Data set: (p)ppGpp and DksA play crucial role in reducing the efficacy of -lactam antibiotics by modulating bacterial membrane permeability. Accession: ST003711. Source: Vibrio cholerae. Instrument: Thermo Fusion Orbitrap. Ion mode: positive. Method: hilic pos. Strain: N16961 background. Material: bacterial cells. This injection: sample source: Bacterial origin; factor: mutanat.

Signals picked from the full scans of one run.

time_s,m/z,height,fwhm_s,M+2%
257,540.517,5.1e3,30,-
257,521.754,5.1e3,23,-
257,690.380,4.8e3,12,-
257,490.548,4.6e3,27,-
257,482.405,4.6e3,21,-
259,402.212,3.5e4,12,-
259,484.556,1.8e4,43,-
259,412.621,1.7e4,48,-
259,396.647,1.6e4,48,-
259,315.931,1.5e4,28,-
259,544.512,1.5e4,41,-
259,263.139,1.3e4,14,-
259,363.710,1.2e4,46,-
259,392.652,1.1e4,48,-
259,488.551,1.1e4,41,-
259,361.712,9.5e3,44,-
259,620.442,9.1e3,44,-
259,558.489,8.8e3,43,-
259,389.863,8.5e3,25,-
259,317.928,8.2e3,27,-
259,320.288,8.2e3,149,-
259,616.447,7.8e3,28,-
259,676.403,6.7e3,25,-
259,423.666,6.1e3,41,-
259,600.473,5.6e3,25,-
259,502.287,5.5e3,11,-
260,470.579,2.1e4,48,-
260,375.887,1.1e4,25,-
260,116.891,1.0e4,53,-
260,618.444,9.4e3,30,-
260,634.418,8.5e3,18,-
260,562.483,7.6e3,43,-
260,528.538,7.5e3,41,-
260,602.471,7.3e3,35,-
260,301.954,6.9e3,27,-
260,231.134,6.7e3,7,-
260,604.468,6.5e3,28,-
260,167.083,6.1e3,19,-
260,530.535,6.0e3,35,-
260,571.531,6.0e3,35,-
260,585.507,5.6e3,14,-
260,513.572,5.6e3,39,-
260,439.640,5.6e3,41,-
260,622.439,4.7e3,21,-
260,172.851,4.6e3,21,-
262,484.254,4.1e4,159,-
262,136.112,2.8e4,12,-
262,410.623,1.8e4,50,-
262,289.141,1.1e4,127,-
262,534.291,1.0e4,112,-
262,454.605,1.0e4,44,-
262,495.601,7.8e3,39,-
262,526.541,7.6e3,41,-
262,398.644,7.6e3,48,-
262,378.102,7.3e3,21,-
262,224.078,7.0e3,27,-
262,468.009,6.8e3,21,-
262,282.279,6.8e3,66,-
262,391.861,6.7e3,27,-
262,172.095,6.5e3,7,-
262,409.272,5.6e3,67,-
262,287.222,5.2e3,55,-
262,205.086,5.0e3,12,-
262,467.874,4.6e3,12,-
264,226.024,1.8e4,23,-
264,721.507,1.5e4,30,-
264,149.060,1.2e4,32,-
264,234.097,9.0e3,9,-
264,502.244,7.6e3,117,-
264,109.076,6.9e3,50,-
264,523.173,5.6e3,25,-
264,449.819,5.5e3,23,-
264,638.413,5.2e3,9,-
264,302.746,5.1e3,35,-
266,103.054,2.3e4,32,-
266,246.127,1.9e4,34,-
266,429.757,1.2e4,9,-
266,337.853,1.1e4,7,-
266,353.827,1.1e4,7,-
266,218.092,9.6e3,34,-
266,413.783,8.9e3,7,-
266,263.920,8.9e3,7,-
266,407.918,8.8e3,18,-
266,189.074,8.0e3,28,-
266,701.410,7.6e3,64,-
266,365.707,5.6e3,44,-
268,394.076,6.9e4,23,10
268,241.998,4.2e4,27,-
268,208.014,3.3e4,34,-
268,219.134,3.1e4,21,-
268,244.079,1.9e4,21,-
268,204.087,1.6e4,28,-
268,192.040,1.5e4,32,-
268,299.957,1.3e4,30,-
268,279.894,1.3e4,9,-
268,373.889,1.2e4,27,-
268,355.824,1.1e4,9,-
268,333.986,1.0e4,21,-
268,427.759,9.6e3,7,-
268,298.097,9.4e3,58,-
